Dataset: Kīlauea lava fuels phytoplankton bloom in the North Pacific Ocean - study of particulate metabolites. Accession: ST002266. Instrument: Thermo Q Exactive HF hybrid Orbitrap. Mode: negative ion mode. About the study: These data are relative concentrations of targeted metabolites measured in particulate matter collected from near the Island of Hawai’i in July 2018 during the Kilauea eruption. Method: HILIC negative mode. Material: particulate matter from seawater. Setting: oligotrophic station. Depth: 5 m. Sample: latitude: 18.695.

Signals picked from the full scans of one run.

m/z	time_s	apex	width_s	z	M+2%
428.8371	278	2.7e5	14	-	-
562.8741	278	2.1e5	15	-	-
280.2648	278	1.2e5	16	-	-
435.8047	278	6.1e4	9	-	-
346.8722	279	2.1e5	15	-	-
203.8686	279	2.1e5	18	-	-
348.8699	279	1.6e5	15	-	-
214.8324	279	1.3e5	15	-	-
61.0093	279	8.6e4	13	-	-
338.9098	279	1.3e5	17	-	-
212.1319	279	6.4e4	9	-	-
94.0287	280	6.1e4	9	-	-
140.0095	281	1.5e5	27	-	-
212.8724	281	6.7e4	15	-	-
125.8990	282	1.7e5	15	-	-
265.1482	282	1.5e5	20	-	-
112.9981	282	1.0e5	29	-	-
60.9741	282	1.0e5	21	-	-
169.8332	282	1.0e5	14	-	-
84.0079	282	9.8e4	65	-	-
113.0233	282	9.4e4	7	-	-
98.0236	283	1.1e5	21	-	-
167.8360	283	8.0e4	18	-	-
115.0390	284	1.2e5	34	-	-
227.7160	284	8.7e4	9	-	-
79.9561	284	7.8e4	26	-	-
61.0366	284	6.3e4	7	-	-
311.1691	285	9.3e4	21	-	-
238.1087	285	8.9e4	66	-	-
249.0981	286	8.8e4	9	-	-
156.9957	286	7.3e4	23	-	-
250.1451	287	7.0e4	5	-	-
61.0093	288	1.1e5	21	-	-
194.0756	290	1.9e5	37	-	-
232.9246	291	2.9e5	50	-	-
174.9541	291	1.8e5	35	-	-
194.9395	291	1.2e5	40	-	-
94.0287	291	8.5e4	14	-	-
150.0853	291	5.2e4	7	-	-
107.0352	292	2.1e5	12	-	-
61.0057	292	7.4e4	7	-	-
61.0358	293	1.5e5	22	-	-
156.9433	293	1.1e5	34	-	-
260.1292	293	8.0e4	16	-	-
101.0233	293	6.1e4	7	-	-
292.8918	294	1.4e5	57	-	-
141.0006	295	1.8e5	65	-	-
192.9109	295	8.4e4	24	-	-
212.8726	295	6.5e4	10	-	-
60.9475	296	1.8e5	70	-	-
211.2816	296	8.2e4	39	-	-
129.0911	296	5.7e4	6	-	-
208.9342	297	3.0e5	43	-	-
310.9024	297	1.4e5	38	-	-
168.0329	297	6.8e4	7	-	-
357.0621	298	2.7e5	23	-	-
137.9396	298	1.1e5	42	-	-
137.0266	298	8.6e4	16	-	-
117.0184	298	7.2e4	5	-	-
250.1451	299	6.4e4	5	-	-
128.0343	299	6.0e4	8	-	-
60.9569	300	1.5e5	7	-	-
155.9461	300	1.4e5	36	-	-
185.0030	300	8.8e4	8	-	-
311.1691	301	9.5e4	16	-	-
286.9124	301	9.2e4	21	-	-
283.6295	301	8.7e4	57	-	-
214.0800	302	2.7e5	40	-	-
199.1698	303	1.3e5	139	-	-
61.0091	303	8.5e4	19	-	-
61.0050	305	7.6e4	7	-	-
60.9739	306	1.1e5	27	-	-
156.9957	306	9.5e4	8	-	-
360.7149	306	9.0e4	6	-	-
107.0351	306	8.1e4	8	-	-
61.0170	306	2.1e5	11	-	-
188.9048	306	1.7e5	8	-	-
378.8482	306	1.3e5	9	-	-
438.8079	307	2.4e5	10	-	-
61.0272	307	2.0e5	15	-	-
60.9672	307	1.4e5	4	-	-
226.8299	307	1.1e5	8	-	-
306.7689	307	6.2e4	8	-	-
117.0183	307	5.2e4	8	-	-
300.8705	308	2.7e5	8	-	-
443.6439	308	1.8e5	8	-	-
440.8063	308	1.6e5	9	-	-
268.0714	308	8.7e4	17	-	-
129.0910	308	6.2e4	12	-	-
217.8358	309	2.2e5	12	-	-
224.8033	309	2.0e5	14	-	-
211.8824	309	9.4e4	7	-	-
72.9919	311	1.3e5	12	-	-
167.0534	311	5.9e4	5	-	-
226.8010	312	1.2e5	13	-	-
251.0320	314	8.8e4	11	-	-
63.9913	315	1.8e5	15	-	-
61.0268	315	1.7e5	29	-	-
60.9670	315	1.3e5	6	-	-
62.9842	316	7.8e4	5	-	-
212.0172	316	6.5e4	5	-	-
60.8695	317	2.7e5	11	-	-
273.0765	317	2.0e5	14	-	-
313.9314	317	1.6e5	17	-	-
60.9566	318	2.0e5	80	-	-
171.0663	318	8.3e4	9	-	-
98.0236	319	5.6e4	12	-	-
206.1628	319	5.5e4	8	-	-
348.8700	320	1.0e5	47	-	-
134.8937	320	8.9e4	22	-	-
193.0662	321	5.0e4	9	-	-
60.9572	323	1.5e5	10	-	-
239.1130	325	5.5e4	7	-	-
109.0396	326	1.8e5	15	-	-
152.0377	326	1.3e5	16	-	-
134.0462	326	1.0e5	12	-	-
73.0283	328	2.1e5	63	-	-
281.2487	328	7.9e4	24	-	-
268.0715	328	7.5e4	17	-	-
157.0504	329	1.4e5	8	-	-
60.9670	329	1.2e5	8	-	-
136.9358	329	5.6e4	10	-	-
357.0623	331	6.9e4	6	-	-
280.2648	332	1.0e5	26	-	-
238.1087	332	8.9e4	17	-	-
124.9904	332	6.9e4	5	-	-
325.1847	333	8.5e4	22	-	-
233.1543	333	6.5e4	14	-	-
213.0737	334	2.6e5	7	-	-
61.0034	334	1.2e5	9	-	-
338.9098	334	7.7e4	13	-	-
196.9031	334	5.7e4	12	-	-
61.0358	335	1.6e5	15	-	-
390.1759	336	2.0e5	29	-	-
137.0266	337	8.9e4	72	-	-
115.0390	337	7.2e4	26	-	-
61.0097	338	1.0e5	61	-	-
135.0967	339	2.5e5	24	-	-
178.0805	339	1.6e5	29	-	-
227.7185	339	1.2e5	36	-	-
233.9242	339	7.0e4	15	-	-
111.0189	340	2.5e5	19	-	-
391.1802	340	6.8e4	10	-	-
60.9741	341	1.0e5	30	-	-
112.9981	341	8.4e4	34	-	-
428.8369	341	7.0e4	25	-	-
220.9980	342	1.6e5	25	-	-
212.8726	342	6.1e4	12	-	-
136.9359	342	5.6e4	6	-	-
212.9376	343	9.2e4	28	-	-
156.9957	343	8.0e4	15	-	-
86.0236	343	5.9e4	8	-	-
117.0910	343	4.9e4	7	-	-
61.0019	345	2.8e5	7	-	-
250.1451	345	7.8e4	14	-	-
281.2488	345	6.8e4	6	-	-
61.0101	346	1.1e5	25	-	-
426.8391	347	8.8e4	51	-	-
60.9668	348	1.4e5	17	-	-
279.0391	348	9.8e4	19	-	-
311.1691	349	1.0e5	37	-	-
61.0364	349	7.1e4	6	-	-
111.0189	351	2.7e5	18	-	-
313.9315	351	6.5e4	8	-	-
148.1124	352	8.4e4	32	-	-
235.1213	353	1.4e5	69	-	-
84.0079	353	1.1e5	45	-	-
99.9246	353	1.1e5	45	-	-
132.8669	353	8.0e4	7	-	-
120.0557	353	7.5e4	11	-	-
411.0903	354	1.8e5	52	-	-
310.9025	354	1.6e5	51	-	-
60.9670	354	9.9e4	8	-	-
212.0175	354	6.6e4	7	-	-
91.0290	355	1.4e5	22	-	-
132.0557	355	1.2e5	10	-	-
60.8694	356	2.9e5	9	-	-
164.0710	356	1.4e5	17	-	-
60.9733	356	1.1e5	11	-	-
117.0183	356	5.8e4	9	-	-
366.0358	357	1.4e5	36	-	-
125.8989	357	1.1e5	92	-	-
343.0640	357	7.2e4	21	-	-
109.0397	358	1.8e5	7	-	-
124.9904	358	8.7e4	22	-	-
281.2489	358	7.7e4	8	-	-
311.1691	360	1.2e5	41	-	-
112.9981	360	7.3e4	15	-	-
118.9260	360	6.5e4	11	-	-
105.9349	360	6.0e4	17	-	-
292.8919	361	2.1e5	78	-	-
115.0390	361	8.1e4	38	-	-
239.1132	361	6.1e4	14	-	-
293.1765	362	1.6e5	66	-	-
286.9123	362	1.1e5	18	-	-
283.6294	362	8.8e4	140	-	-
313.9315	362	7.8e4	10	-	-
126.9041	362	5.3e4	6	-	-
172.1213	363	9.7e4	15	-	-
169.0171	364	6.5e4	5	-	-
157.0504	364	7.7e4	5	-	-
428.8376	364	6.7e4	23	-	-
60.9788	365	1.1e5	9	-	-
136.9358	365	8.4e4	22	-	-
149.0760	365	8.2e4	8	-	-
293.8914	365	6.2e4	8	-	-
215.0920	366	8.5e4	7	-	-
212.8724	366	6.3e4	13	-	-
141.0006	367	1.7e5	36	-	-
473.2833	367	1.2e5	48	-	-
60.9738	367	9.6e4	11	-	-
86.0236	367	5.6e4	8	-	-
195.9054	368	2.5e5	82	-	-
61.0092	368	8.2e4	10	-	-
117.9276	369	2.6e5	64	-	-
325.1848	369	7.9e4	43	-	-
192.9109	370	6.8e4	10	-	-
226.1085	371	8.8e4	8	-	-
60.9671	372	1.4e5	8	-	-
61.0058	372	8.9e4	7	-	-
338.9095	372	8.0e4	20	-	-
281.2491	373	7.2e4	18	-	-
171.0657	373	4.3e4	8	-	-
306.0691	374	1.7e5	28	-	-
227.7196	374	1.2e5	8	-	-
346.9239	376	2.1e5	30	-	-
129.0548	376	6.8e4	7	-	-
112.9982	377	7.1e4	16	-	-
112.9846	378	6.2e4	7	-	-
137.9396	379	1.0e5	41	-	-
239.1133	379	6.3e4	8	-	-
60.9786	380	8.7e4	12	-	-
164.0346	380	1.2e5	68	-	-
109.0397	380	1.2e5	7	-	-
170.0816	380	5.9e4	6	-	-
214.0801	381	2.9e5	17	-	-
313.9314	381	9.3e4	15	-	-
129.0911	381	7.3e4	33	-	-
265.1483	382	1.3e5	22	-	-
238.1087	382	7.5e4	15	-	-
76.9902	382	7.1e4	6	-	-
286.9124	383	9.9e4	30	-	-
184.0069	383	9.3e4	93	-	-
473.2835	384	1.3e5	33	-	-
215.0920	384	6.8e4	13	-	-
156.9957	385	1.7e5	6	-	-
124.9903	385	9.5e4	30	-	-
192.9109	385	9.0e4	31	-	-
222.9697	385	7.0e4	20	-	-
75.9934	385	6.0e4	7	-	-
61.0270	386	2.0e5	100	-	-
60.9741	386	8.6e4	12	-	-
227.7161	387	1.3e5	84	-	-
60.9572	388	1.3e5	13	-	-
135.0303	389	2.8e5	25	-	-
196.9032	389	7.1e4	9	-	-
140.0707	389	6.1e4	7	-	-
268.9463	391	3.1e5	31	-	-
95.9830	391	2.3e5	31	-	-
128.0342	391	7.5e4	15	-	-
148.1123	392	7.6e4	9	-	-
61.0169	393	1.2e5	11	-	-
206.0464	393	1.0e5	38	-	-
98.0237	393	7.0e4	8	-	-
227.7199	394	1.2e5	31	-	-
60.9791	394	1.1e5	54	-	-
250.1452	395	6.1e4	13	-	-
61.0266	396	1.3e5	8	-	-
75.9934	396	8.1e4	5	-	-
134.8937	398	4.9e4	14	-	-
238.1087	399	8.7e4	19	-	-
428.8367	399	7.3e4	9	-	-
206.0464	399	7.0e4	15	-	-
222.9698	399	6.7e4	10	-	-
239.1130	399	5.1e4	13	-	-
338.9099	400	6.6e4	14	-	-
105.9349	401	9.8e4	32	-	-
226.0831	401	7.4e4	12	-	-
140.0707	401	6.3e4	6	-	-
169.0170	402	8.5e4	30	-	-
137.0265	403	8.4e4	18	-	-
63.9995	403	8.2e4	7	-	-
117.0546	405	8.1e4	11	-	-
211.2817	405	6.2e4	21	-	-
212.8726	406	6.6e4	8	-	-
61.0093	406	1.1e5	31	-	-
226.1085	406	7.9e4	18	-	-
140.9647	406	6.8e4	9	-	-
61.0367	406	6.8e4	6	-	-
82.0398	407	1.5e5	9	-	-
86.0236	407	9.0e4	6	-	-
214.0801	408	2.6e5	36	-	-
60.9742	408	1.1e5	16	-	-
60.9668	409	9.9e4	26	-	-
128.0343	409	5.6e4	8	-	-
101.0232	410	5.9e4	16	-	-
115.0390	411	9.4e4	16	-	-
112.9981	411	7.6e4	16	-	-
196.9030	411	5.3e4	17	-	-
124.9904	412	8.9e4	15	-	-
98.0236	412	7.2e4	39	-	-
426.8394	412	6.0e4	8	-	-
140.0708	413	9.2e4	4	-	-
117.0183	413	5.0e4	5	-	-
338.9103	414	6.8e4	5	-	-
199.1700	415	1.0e5	14	-	-
105.9349	415	7.8e4	8	-	-
60.9474	416	1.8e5	52	-	-
152.0015	416	9.2e4	32	-	-
61.0034	417	1.9e5	23	-	-
157.0504	417	1.0e5	6	-	-
118.9258	417	6.2e4	16	-	-
61.0166	417	9.9e4	4	-	-
72.9919	418	1.2e5	101	-	-
138.0187	419	8.0e4	35	-	-
240.8708	419	7.7e4	25	-	-
137.0266	421	7.7e4	22	-	-
140.9646	421	6.5e4	30	-	-
130.0864	422	1.7e5	17	-	-
283.1304	422	1.3e5	23	-	-
194.9396	422	7.3e4	23	-	-
168.0494	424	3.0e5	211	-	-
313.9314	424	8.3e4	15	-	-
156.9957	424	7.0e4	15	-	-
260.1294	424	5.7e4	12	-	-
156.0659	424	5.6e4	15	-	-
101.0233	425	6.9e4	14	-	-
63.9995	426	1.0e5	22	-	-
115.0390	426	7.4e4	24	-	-
238.1087	426	7.2e4	8	-	-
155.9462	427	2.3e5	65	-	-
117.0183	427	5.7e4	9	-	-
292.8919	428	1.9e5	19	-	-
60.9570	428	1.5e5	8	-	-
210.9315	428	1.4e5	29	-	-
211.2815	428	7.0e4	7	-	-
338.9099	429	1.1e5	15	-	-
426.8393	429	8.5e4	22	-	-
428.8373	429	7.7e4	8	-	-
310.9025	429	1.7e5	21	-	-
265.1483	429	9.5e4	40	-	-
117.0547	429	6.6e4	19	-	-
61.0102	430	8.8e4	6	-	-
120.0444	430	6.2e4	7	-	-
233.9242	431	7.4e4	14	-	-
109.0397	431	5.9e4	7	-	-
196.9029	431	5.0e4	10	-	-
174.9541	432	2.1e5	45	-	-
61.0272	432	1.9e5	10	-	-
286.9124	432	9.8e4	24	-	-
156.0659	434	6.6e4	15	-	-
156.9433	435	1.5e5	52	-	-
215.0921	435	8.2e4	5	-	-
164.0346	436	1.9e5	28	-	-
192.9109	436	9.0e4	20	-	-
148.1123	436	7.9e4	12	-	-
138.0300	436	6.3e4	14	-	-
60.9571	437	1.5e5	7	-	-
212.9375	437	1.1e5	133	-	-
325.1847	437	6.3e4	10	-	-
215.1286	438	1.7e5	12	-	-
180.0521	438	1.3e5	16	-	-
229.1443	439	1.4e5	11	-	-
136.9358	439	8.9e4	48	-	-
161.0448	440	8.3e4	12	-	-
222.9695	440	6.1e4	6	-	-
256.0862	440	1.5e5	56	-	-
137.0265	440	5.3e4	10	-	-
61.0358	442	1.6e5	54	-	-
156.9957	442	7.7e4	6	-	-
117.0183	442	6.6e4	10	-	-
129.0911	442	6.2e4	9	-	-
138.0187	443	8.1e4	34	-	-
178.0715	445	1.8e5	17	-	-
160.0607	445	1.2e5	5	-	-
109.0397	445	8.8e4	12	-	-
343.0638	445	8.6e4	14	-	-
170.0817	445	8.3e4	17	-	-
119.0340	445	6.6e4	6	-	-
87.0076	445	6.6e4	17	-	-
131.0834	446	2.8e5	15	-	-
135.0290	447	9.2e4	30	-	-
214.8323	448	7.4e4	17	-	-
300.9636	449	7.2e4	9	-	-
116.0706	450	3.1e5	16	-	-
128.9929	450	1.9e5	9	-	-
108.9864	450	1.1e5	8	-	-
106.9797	451	2.0e5	9	-	-
298.9568	451	1.5e5	24	-	-
129.0014	451	6.7e4	9	-	-
61.0168	452	2.3e5	9	-	-
77.9684	452	1.9e5	187	-	-
228.0701	452	5.3e4	5	-	-
125.8990	453	1.7e5	16	-	-
302.0008	453	2.1e5	8	-	-
60.9670	453	1.4e5	9	-	-
125.9898	454	7.4e4	9	-	-
115.0390	454	7.2e4	14	-	-
325.0283	455	9.3e4	6	-	-
346.8722	456	2.6e5	69	-	-
